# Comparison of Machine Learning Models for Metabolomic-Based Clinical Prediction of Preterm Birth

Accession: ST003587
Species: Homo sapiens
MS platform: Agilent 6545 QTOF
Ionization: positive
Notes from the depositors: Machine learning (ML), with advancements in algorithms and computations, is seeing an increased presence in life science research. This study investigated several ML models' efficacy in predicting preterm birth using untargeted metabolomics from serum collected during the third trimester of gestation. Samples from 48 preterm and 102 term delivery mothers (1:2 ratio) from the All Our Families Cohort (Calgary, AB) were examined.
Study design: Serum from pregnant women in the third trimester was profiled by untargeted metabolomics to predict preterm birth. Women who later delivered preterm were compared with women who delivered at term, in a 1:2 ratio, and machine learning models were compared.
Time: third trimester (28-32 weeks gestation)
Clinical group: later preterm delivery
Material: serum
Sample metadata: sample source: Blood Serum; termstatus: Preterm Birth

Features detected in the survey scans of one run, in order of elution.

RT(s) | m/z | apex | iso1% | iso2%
443 | 169.053 | 2.5e3 | - | -
443 | 90.976 | 2.1e3 | - | -
443 | 243.055 | 2.0e3 | - | -
443 | 84.959 | 1.7e3 | - | -
443 | 220.934 | 1.5e3 | - | -
443 | 215.059 | 1.3e3 | - | -
443 | 226.051 | 1.2e3 | - | -
443 | 305.027 | 1.0e3 | - | -
443 | 91.504 | 9.5e2 | - | -
443 | 214.917 | 8.6e2 | - | -
443 | 221.162 | 7.6e2 | - | -
443 | 177.007 | 7.4e2 | - | -
443 | 299.151 | 7.3e2 | - | -
443 | 299.011 | 7.2e2 | - | -
443 | 565.352 | 7.1e2 | - | -
443 | 153.554 | 6.6e2 | - | -
443 | 311.181 | 2.9e3 | 15 | -
443 | 231.096 | 7.6e2 | - | -
443 | 651.368 | 6.4e2 | - | -
443 | 219.098 | 5.9e2 | - | -
444 | 90.507 | 2.4e3 | - | -
444 | 233.113 | 1.0e3 | - | -
444 | 296.255 | 8.5e2 | - | -
444 | 158.154 | 7.9e2 | - | -
444 | 400.169 | 5.9e2 | - | -
444 | 332.182 | 4.3e3 | 19 | -
444 | 402.168 | 1.7e3 | 27 | -
444 | 387.204 | 1.6e3 | - | -
444 | 242.118 | 6.4e2 | - | -
445 | 605.355 | 1.5e3 | 29 | -
445 | 175.080 | 1.1e3 | - | -
445 | 315.163 | 7.5e2 | - | -
445 | 150.072 | 2.9e3 | - | -
445 | 367.172 | 2.8e3 | 20 | -
445 | 57.069 | 2.0e3 | - | -
445 | 307.099 | 1.0e3 | - | -
445 | 357.192 | 9.7e2 | - | -
446 | 369.188 | 1.2e3 | - | -
446 | 191.996 | 9.0e2 | - | -
446 | 145.122 | 8.2e2 | - | -
446 | 230.248 | 6.9e2 | - | -
446 | 525.253 | 6.1e2 | - | -
446 | 371.097 | 3.1e3 | 14 | -
446 | 248.117 | 1.8e3 | - | -
446 | 190.000 | 1.8e3 | - | -
446 | 373.663 | 1.2e3 | 67 | -
446 | 321.084 | 8.3e2 | - | -
446 | 511.232 | 8.2e2 | - | -
446 | 456.074 | 7.5e2 | - | -
446 | 231.143 | 7.0e2 | - | -
446 | 393.079 | 5.8e2 | - | -
446 | 107.966 | 3.4e3 | - | -
446 | 230.143 | 3.2e3 | 39 | -
446 | 240.129 | 2.7e3 | - | -
446 | 188.000 | 2.5e3 | - | -
446 | 355.193 | 2.1e3 | 42 | -
446 | 365.124 | 1.6e3 | - | -
446 | 183.069 | 1.6e3 | - | -
446 | 109.101 | 1.5e3 | - | -
446 | 512.202 | 1.5e3 | 27 | -
446 | 243.941 | 1.3e3 | - | -
446 | 257.106 | 1.3e3 | - | -
446 | 456.282 | 1.2e3 | 54 | -
446 | 488.225 | 9.7e2 | - | -
446 | 140.068 | 9.1e2 | - | -
446 | 453.207 | 9.0e2 | - | -
446 | 259.136 | 8.0e2 | - | -
446 | 623.229 | 8.0e2 | - | -
446 | 245.620 | 6.2e2 | - | -
446 | 305.911 | 6.2e2 | - | -
447 | 349.204 | 4.6e3 | 34 | -
447 | 247.119 | 4.6e3 | 31 | -
447 | 481.273 | 3.9e3 | 19 | -
447 | 388.087 | 2.8e3 | 10 | -
447 | 405.077 | 1.7e3 | - | -
447 | 356.194 | 1.7e3 | 45 | -
447 | 325.092 | 1.6e3 | - | -
447 | 475.256 | 1.5e3 | - | -
447 | 482.738 | 1.1e3 | 64 | -
447 | 223.048 | 1.0e3 | - | -
447 | 606.239 | 9.8e2 | - | -
447 | 260.931 | 7.3e2 | - | -
447 | 376.183 | 7.2e2 | - | -
447 | 381.185 | 6.7e2 | - | -
447 | 574.172 | 6.7e2 | - | -
447 | 277.921 | 6.3e2 | - | -
447 | 473.065 | 6.1e2 | - | -
447 | 319.082 | 1.2e3 | - | -
447 | 340.219 | 1.2e3 | 33 | -
447 | 367.125 | 7.2e2 | - | -
447 | 589.248 | 6.5e2 | - | -
447 | 492.227 | 8.6e2 | - | -
447 | 240.630 | 7.4e2 | - | -
447 | 276.119 | 6.2e2 | - | -
447 | 505.283 | 5.9e2 | - | -
448 | 276.156 | 2.4e3 | - | -
448 | 366.181 | 1.2e3 | - | -
448 | 364.116 | 8.1e2 | - | -
448 | 401.219 | 6.7e2 | - | -
448 | 521.326 | 1.1e3 | - | -
448 | 409.181 | 6.5e2 | - | -
449 | 290.268 | 1.2e3 | - | -
449 | 361.197 | 7.8e2 | - | -
449 | 112.990 | 7.6e2 | - | -
449 | 385.182 | 6.1e2 | - | -
449 | 245.114 | 2.8e3 | - | -
449 | 172.027 | 2.5e3 | - | -
449 | 349.157 | 2.2e3 | 17 | -
449 | 170.083 | 2.2e3 | 22 | -
449 | 392.728 | 1.4e3 | 64 | -
449 | 387.233 | 1.2e3 | - | -
449 | 369.223 | 1.0e3 | - | -
449 | 252.128 | 8.1e2 | - | -
449 | 129.057 | 7.1e2 | - | -
449 | 281.135 | 1.7e3 | - | -
449 | 343.207 | 1.3e3 | 25 | -
449 | 289.140 | 1.1e3 | - | -
449 | 313.096 | 8.7e2 | - | -
449 | 355.171 | 6.6e2 | - | -
450 | 313.197 | 1.6e3 | - | -
450 | 310.200 | 1.1e3 | - | -
450 | 292.189 | 7.7e2 | - | -
450 | 315.176 | 1.6e3 | 22 | -
450 | 303.155 | 9.3e2 | - | -
450 | 431.259 | 7.5e2 | - | -
450 | 299.182 | 7.3e2 | - | -
450 | 293.135 | 3.2e3 | 16 | -
450 | 359.202 | 1.9e3 | 20 | -
450 | 318.075 | 1.4e3 | - | -
450 | 259.129 | 1.3e3 | - | -
450 | 150.091 | 6.5e2 | - | -
451 | 365.155 | 9.7e2 | - | -
451 | 261.145 | 7.1e2 | - | -
451 | 271.151 | 6.9e2 | - | -
451 | 475.285 | 6.3e2 | - | -
451 | 263.161 | 3.8e3 | 14 | -
451 | 311.145 | 1.5e3 | - | -
451 | 261.169 | 6.2e2 | - | -
452 | 293.171 | 2.2e3 | 17 | -
452 | 235.130 | 9.2e2 | - | -
452 | 295.187 | 3.0e3 | 16 | -
452 | 217.120 | 1.6e3 | - | -
452 | 403.228 | 1.2e3 | 33 | -
452 | 243.158 | 1.1e3 | - | -
452 | 813.515 | 7.4e2 | - | -
452 | 440.265 | 3.4e3 | 16 | -
452 | 211.130 | 1.9e3 | 12 | -
452 | 277.140 | 1.7e3 | 20 | -
452 | 288.289 | 9.4e2 | - | -
452 | 473.300 | 7.4e2 | - | -
452 | 451.287 | 7.1e2 | - | -
453 | 418.252 | 2.8e3 | 13 | -
453 | 233.106 | 1.2e3 | - | -
453 | 550.330 | 1.8e3 | 56 | -
453 | 184.169 | 1.1e3 | - | -
453 | 572.845 | 8.4e2 | - | -
453 | 616.369 | 6.7e2 | 67 | -
454 | 295.150 | 1.9e3 | 15 | -
454 | 725.463 | 1.3e3 | 35 | -
454 | 528.819 | 1.2e3 | - | -
454 | 309.144 | 1.1e3 | - | -
454 | 594.357 | 1.0e3 | 64 | -
454 | 283.115 | 7.0e2 | - | -
454 | 429.274 | 6.3e2 | - | -
454 | 462.279 | 3.7e3 | 45 | -
454 | 506.305 | 2.7e3 | 49 | -
454 | 440.767 | 1.5e3 | - | -
454 | 769.489 | 1.1e3 | - | -
454 | 393.187 | 9.1e2 | - | -
454 | 367.209 | 7.6e2 | - | -
454 | 481.813 | 6.0e2 | 65 | -
454 | 484.292 | 3.1e3 | 47 | -
454 | 396.239 | 2.4e3 | 17 | -
454 | 374.226 | 1.3e3 | - | -
454 | 572.343 | 1.3e3 | - | -
454 | 418.754 | 1.3e3 | - | -
454 | 437.787 | 6.1e2 | - | -
454 | 459.801 | 5.9e2 | - | -
455 | 528.318 | 2.3e3 | 20 | -
455 | 451.228 | 6.1e2 | - | -
455 | 637.411 | 1.1e3 | 40 | -
455 | 61.007 | 8.1e2 | - | -
455 | 593.385 | 7.6e2 | - | -
456 | 681.437 | 1.4e3 | - | -
456 | 158.153 | 4.2e3 | 9 | -
456 | 396.741 | 9.3e2 | - | -
456 | 302.214 | 3.6e3 | 17 | -
457 | 148.562 | 1.4e3 | - | -
457 | 239.125 | 4.3e3 | 10 | -
457 | 199.132 | 1.2e3 | - | -
457 | 255.090 | 6.9e2 | - | -
457 | 239.161 | 6.2e2 | - | -
457 | 261.107 | 1.7e3 | - | -
457 | 423.196 | 1.5e3 | 25 | -
458 | 301.139 | 4.3e3 | 12 | -
458 | 289.176 | 1.7e3 | - | -
458 | 139.112 | 6.6e2 | - | -
459 | 409.218 | 2.7e3 | 16 | -
459 | 172.170 | 6.9e2 | - | -
459 | 335.182 | 4.4e3 | 15 | -
460 | 367.171 | 1.2e3 | - | -
460 | 513.294 | 6.6e2 | 46 | -
460 | 447.255 | 8.9e2 | - | -
460 | 491.281 | 7.7e2 | - | -
460 | 535.307 | 6.1e2 | - | -
461 | 469.268 | 7.4e2 | 52 | -
461 | 277.140 | 4.2e3 | 14 | -
461 | 244.263 | 3.0e3 | 15 | -
461 | 249.109 | 1.2e3 | - | -
461 | 182.575 | 1.2e3 | - | -
461 | 425.242 | 6.3e2 | 58 | -
462 | 285.169 | 3.1e3 | - | -
462 | 315.215 | 1.0e3 | - | -
462 | 267.157 | 1.6e3 | 18 | -
462 | 203.103 | 1.7e3 | - | -
463 | 206.117 | 2.4e3 | - | -
463 | 289.141 | 1.8e3 | - | -
463 | 343.294 | 7.0e2 | - | -
463 | 288.645 | 1.1e3 | - | -
463 | 541.272 | 9.8e2 | - | -
463 | 181.122 | 9.1e2 | - | -
463 | 519.291 | 2.2e3 | 27 | -
463 | 397.182 | 8.1e2 | - | -
463 | 303.267 | 7.4e2 | - | -
463 | 241.177 | 6.9e2 | - | -
463 | 369.225 | 5.9e2 | - | -
464 | 231.062 | 2.9e3 | - | -
464 | 268.187 | 2.2e3 | - | -
464 | 253.140 | 2.4e3 | 16 | -
464 | 163.038 | 8.6e2 | - | -
464 | 297.130 | 7.3e2 | - | -
465 | 471.219 | 1.3e3 | - | -
465 | 407.202 | 4.0e3 | - | -
465 | 259.093 | 1.1e3 | - | -
465 | 333.164 | 1.1e3 | - | -
465 | 271.189 | 3.6e3 | 13 | -
465 | 289.200 | 3.2e3 | 15 | -
465 | 355.171 | 6.0e2 | - | -
466 | 184.591 | 1.3e3 | - | -
466 | 265.176 | 1.3e3 | - | -
466 | 162.128 | 1.2e3 | - | -
466 | 164.077 | 9.4e2 | - | -
466 | 180.101 | 7.0e2 | - | -
466 | 441.208 | 8.8e2 | - | -
467 | 484.258 | 1.4e3 | - | -
467 | 329.194 | 6.4e2 | - | -
467 | 363.213 | 1.5e3 | 33 | -
468 | 302.268 | 1.4e3 | - | -
468 | 263.161 | 2.7e3 | - | -
468 | 132.004 | 1.6e3 | - | -
468 | 128.951 | 1.4e3 | - | -
468 | 281.172 | 1.5e3 | - | -
469 | 165.091 | 7.3e2 | - | -
469 | 68.993 | 1.2e3 | - | -
469 | 172.169 | 7.4e2 | - | -
470 | 313.161 | 1.6e3 | - | -
470 | 242.284 | 1.5e3 | - | -
470 | 81.520 | 9.4e2 | - | -
470 | 405.187 | 1.5e3 | 22 | -
470 | 208.065 | 7.0e2 | - | -
471 | 244.263 | 3.4e3 | 14 | -
471 | 180.136 | 2.6e3 | - | -
471 | 623.879 | 6.6e2 | - | -
471 | 253.177 | 3.3e3 | 16 | -
471 | 461.272 | 6.6e2 | - | -
471 | 645.391 | 5.9e2 | 81 | -
472 | 393.187 | 8.6e2 | - | -
472 | 443.262 | 7.2e2 | - | -
472 | 230.248 | 4.2e3 | 15 | -
472 | 579.363 | 2.4e3 | 23 | -
472 | 251.124 | 2.3e3 | - | -
472 | 601.364 | 1.4e3 | 54 | -
472 | 250.114 | 1.1e3 | 35 | -
472 | 623.390 | 1.4e3 | - | -
472 | 579.853 | 9.9e2 | - | -
472 | 200.164 | 7.7e2 | - | -
472 | 96.960 | 6.7e2 | - | -
473 | 381.186 | 7.8e2 | - | -
473 | 557.338 | 2.2e3 | 56 | -
473 | 411.197 | 1.7e3 | 22 | -
473 | 667.418 | 7.8e2 | - | -
473 | 293.135 | 1.3e3 | - | -
473 | 286.273 | 9.8e2 | - | -
473 | 377.192 | 7.5e2 | - | -
474 | 535.338 | 3.2e3 | 27 | -
474 | 480.307 | 6.5e2 | - | -
475 | 513.312 | 2.7e3 | 48 | -
475 | 583.253 | 1.7e3 | 44 | -
475 | 360.242 | 7.9e2 | - | -
475 | 510.834 | 6.0e2 | - | -
475 | 207.135 | 3.6e3 | 13 | -
475 | 322.200 | 1.5e3 | 23 | -
475 | 295.151 | 4.0e3 | 15 | -
475 | 535.827 | 1.2e3 | - | -
475 | 492.318 | 9.0e2 | - | -
475 | 289.140 | 7.3e2 | - | -
475 | 502.321 | 6.8e2 | - | -
476 | 469.286 | 2.7e3 | - | -
476 | 89.507 | 2.1e3 | - | -
476 | 491.801 | 1.4e3 | - | -
476 | 309.166 | 1.2e3 | - | -
476 | 315.213 | 2.1e3 | 18 | -
476 | 84.959 | 1.4e3 | - | -
476 | 413.135 | 1.4e3 | 27 | -
476 | 101.949 | 1.4e3 | - | -
477 | 359.239 | 4.5e3 | - | -
477 | 129.001 | 1.5e3 | - | -
477 | 633.254 | 1.4e3 | 28 | -
477 | 179.014 | 2.2e3 | 32 | -
477 | 178.013 | 2.2e3 | 20 | -
477 | 158.519 | 1.3e3 | 32 | -
477 | 469.788 | 1.2e3 | 40 | -
477 | 175.024 | 1.2e3 | - | -
477 | 447.775 | 1.1e3 | - | -
477 | 236.073 | 7.9e2 | - | -
478 | 219.047 | 3.4e3 | 12 | -
478 | 347.040 | 3.1e3 | 39 | -
478 | 459.068 | 1.2e3 | 27 | -
478 | 150.513 | 1.2e3 | - | -
478 | 328.151 | 1.1e3 | - | -
478 | 162.038 | 1.0e3 | - | -
478 | 171.027 | 9.2e2 | - | -
478 | 319.988 | 8.4e2 | - | -
478 | 239.020 | 8.1e2 | - | -
478 | 259.533 | 7.8e2 | - | -
478 | 284.044 | 5.9e2 | - | -
478 | 302.999 | 2.6e3 | 16 | -
478 | 180.963 | 2.0e3 | - | -
478 | 180.012 | 1.1e3 | - | -
478 | 302.268 | 3.4e3 | 16 | -
478 | 249.109 | 3.0e3 | - | -
478 | 150.016 | 2.8e3 | - | -
478 | 345.202 | 1.0e3 | - | -
479 | 321.107 | 9.8e2 | 35 | -
479 | 292.187 | 9.0e2 | - | -
479 | 385.220 | 2.8e3 | 20 | -
479 | 212.088 | 1.0e3 | - | -
479 | 425.260 | 2.0e3 | 47 | -
479 | 367.210 | 1.7e3 | 30 | -
479 | 178.123 | 9.4e2 | - | -
480 | 225.195 | 1.0e3 | - | -
480 | 301.251 | 9.6e2 | - | -
480 | 379.207 | 6.6e2 | - | -
480 | 403.748 | 6.0e2 | - | -
480 | 423.177 | 5.8e2 | - | -
480 | 172.169 | 2.5e3 | 16 | -
480 | 439.228 | 1.2e3 | - | -
480 | 286.273 | 2.1e3 | 21 | -
481 | 294.203 | 1.3e3 | - | -
481 | 498.289 | 6.0e2 | - | -
481 | 273.145 | 9.9e2 | - | -
481 | 251.161 | 8.7e2 | - | -
481 | 471.218 | 8.2e2 | - | -
481 | 205.119 | 6.9e2 | - | -
481 | 739.479 | 6.3e2 | - | -
482 | 255.158 | 1.4e3 | - | -
482 | 385.137 | 6.1e2 | - | -
483 | 397.182 | 5.8e2 | - | -
483 | 249.145 | 1.5e3 | - | -
483 | 423.197 | 7.6e2 | - | -
483 | 381.233 | 7.1e2 | - | -
483 | 369.186 | 6.8e2 | - | -
483 | 520.302 | 6.3e2 | - | -
484 | 247.130 | 2.5e3 | 14 | -
484 | 225.148 | 1.2e3 | - | -
484 | 275.184 | 5.9e2 | - | -
485 | 476.276 | 6.0e2 | - | -
485 | 332.182 | 1.3e3 | - | -
485 | 275.161 | 1.3e3 | 27 | -
485 | 353.192 | 1.3e3 | - | -
486 | 289.140 | 4.3e3 | 16 | -
486 | 209.153 | 1.3e3 | - | -
486 | 445.275 | 6.2e2 | - | -
486 | 358.293 | 1.2e3 | - | -
486 | 311.181 | 9.9e2 | - | -
486 | 505.296 | 5.9e2 | - | -
487 | 307.187 | 3.9e3 | 17 | -
487 | 461.270 | 9.1e2 | - | -
487 | 178.123 | 2.3e3 | 18 | -
487 | 417.244 | 1.3e3 | - | -
487 | 359.181 | 8.6e2 | - | -
487 | 221.150 | 2.5e3 | - | -
488 | 281.135 | 3.3e3 | 13 | -
488 | 425.213 | 2.5e3 | 19 | -
488 | 267.120 | 8.4e2 | - | -
488 | 403.252 | 5.9e2 | - | -
488 | 265.104 | 1.1e3 | - | -
489 | 347.217 | 9.0e2 | - | -
489 | 330.166 | 8.5e2 | - | -
489 | 271.130 | 8.9e2 | - | -
490 | 265.141 | 8.1e2 | - | -
490 | 286.274 | 2.7e3 | 19 | -
491 | 630.386 | 9.8e2 | 71 | -
491 | 337.161 | 9.1e2 | - | -
491 | 652.398 | 7.2e2 | 62 | -
491 | 373.218 | 1.4e3 | - | -
491 | 233.114 | 1.2e3 | - | -
491 | 393.187 | 7.7e2 | - | -
492 | 299.181 | 2.1e3 | - | -
492 | 183.068 | 6.0e2 | - | -
